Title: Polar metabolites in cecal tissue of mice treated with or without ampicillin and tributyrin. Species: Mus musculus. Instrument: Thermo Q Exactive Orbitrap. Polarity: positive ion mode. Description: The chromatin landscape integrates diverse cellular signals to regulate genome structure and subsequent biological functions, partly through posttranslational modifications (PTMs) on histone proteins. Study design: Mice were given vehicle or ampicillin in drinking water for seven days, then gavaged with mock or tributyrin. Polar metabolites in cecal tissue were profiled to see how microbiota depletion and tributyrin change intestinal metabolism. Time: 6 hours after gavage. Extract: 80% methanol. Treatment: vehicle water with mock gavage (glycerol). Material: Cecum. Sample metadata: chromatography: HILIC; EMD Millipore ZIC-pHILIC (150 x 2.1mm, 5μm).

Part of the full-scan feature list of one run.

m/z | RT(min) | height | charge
253.122 | 14.54 | 1.0e5 | -
144.102 | 14.54 | 9.6e4 | -
192.087 | 14.54 | 9.5e4 | -
160.097 | 14.54 | 8.4e4 | -
206.102 | 14.54 | 8.2e4 | -
100.039 | 14.54 | 7.8e4 | -
236.113 | 14.54 | 6.2e4 | -
475.177 | 14.55 | 1.0e5 | 1
238.045 | 14.58 | 3.7e5 | -
150.076 | 14.58 | 3.1e5 | -
254.019 | 14.58 | 2.3e5 | -
58.065 | 14.58 | 1.2e5 | -
240.098 | 14.58 | 1.1e5 | -
241.155 | 14.58 | 1.0e5 | -
247.129 | 14.58 | 9.9e4 | -
151.096 | 14.58 | 9.8e4 | -
245.113 | 14.58 | 9.1e4 | -
213.094 | 14.58 | 8.1e4 | -
309.129 | 14.58 | 7.9e4 | -
259.113 | 14.58 | 6.5e4 | -
226.082 | 14.58 | 6.5e4 | -
205.118 | 14.58 | 5.5e4 | -
172.097 | 14.58 | 5.3e4 | -
686.098 | 14.58 | 2.3e5 | 1
457.169 | 14.58 | 1.5e5 | 1
702.072 | 14.58 | 8.4e4 | 1
453.101 | 14.58 | 6.3e4 | -
214.091 | 14.61 | 6.2e5 | -
255.134 | 14.61 | 5.2e5 | 1
198.089 | 14.61 | 2.4e5 | -
200.068 | 14.61 | 2.1e5 | -
144.618 | 14.61 | 1.6e5 | -
330.095 | 14.61 | 1.6e5 | -
151.626 | 14.61 | 1.2e5 | -
166.086 | 14.61 | 1.2e5 | -
420.162 | 14.61 | 1.1e5 | -
89.071 | 14.61 | 9.9e4 | -
345.560 | 14.61 | 9.7e4 | -
277.199 | 14.61 | 8.1e4 | -
320.091 | 14.61 | 7.7e4 | -
186.076 | 14.61 | 7.6e4 | -
232.118 | 14.61 | 7.2e4 | -
247.165 | 14.61 | 6.3e4 | -
115.123 | 14.61 | 5.8e4 | -
174.113 | 14.61 | 5.8e4 | -
768.090 | 14.61 | 1.3e5 | -
461.189 | 14.61 | 8.6e4 | -
558.179 | 14.61 | 6.9e4 | -
70.065 | 14.64 | 3.3e5 | -
320.037 | 14.64 | 2.0e5 | -
427.151 | 14.64 | 2.0e5 | -
431.119 | 14.64 | 1.9e5 | -
170.117 | 14.64 | 1.2e5 | -
262.103 | 14.64 | 1.0e5 | -
323.145 | 14.64 | 8.8e4 | -
170.092 | 14.64 | 8.1e4 | -
117.102 | 14.64 | 6.8e4 | -
109.101 | 14.64 | 6.7e4 | -
388.171 | 14.64 | 6.1e4 | -
246.145 | 14.64 | 5.6e4 | -
352.160 | 14.64 | 5.5e4 | -
585.109 | 14.64 | 9.5e4 | 1
692.128 | 14.64 | 6.2e4 | 1
242.059 | 14.67 | 5.1e5 | -
164.092 | 14.67 | 4.1e5 | -
178.071 | 14.67 | 1.8e5 | -
217.060 | 14.67 | 9.1e4 | -
240.142 | 14.67 | 8.8e4 | -
351.662 | 14.67 | 7.0e4 | -
690.112 | 14.67 | 4.7e5 | 1
524.058 | 14.67 | 3.0e5 | 1
444.083 | 14.67 | 2.7e5 | 2
439.105 | 14.67 | 1.5e5 | 1
778.181 | 14.67 | 1.4e5 | 1
668.109 | 14.67 | 1.4e5 | 2
689.116 | 14.67 | 1.1e5 | -
448.166 | 14.67 | 7.9e4 | 1
566.165 | 14.67 | 7.1e4 | 1
443.584 | 14.67 | 5.9e4 | -
760.584 | 14.67 | 5.4e4 | -
517.121 | 14.67 | 5.3e4 | 1
333.564 | 14.70 | 2.3e5 | -
239.102 | 14.70 | 1.7e5 | -
241.063 | 14.70 | 1.5e5 | -
295.114 | 14.70 | 1.4e5 | -
98.984 | 14.70 | 1.2e5 | -
260.053 | 14.70 | 1.0e5 | -
291.155 | 14.70 | 9.7e4 | -
563.126 | 14.70 | 6.8e5 | 1
510.086 | 14.70 | 2.9e5 | 2
570.115 | 14.70 | 7.3e4 | -
509.588 | 14.70 | 6.9e4 | -
60.045 | 14.73 | 7.0e5 | -
115.086 | 14.73 | 3.5e5 | -
110.057 | 14.73 | 3.0e5 | -
270.097 | 14.73 | 2.1e5 | -
173.021 | 14.73 | 1.5e5 | -
276.108 | 14.73 | 1.4e5 | -
164.074 | 14.73 | 1.2e5 | -
371.229 | 14.73 | 1.0e5 | -
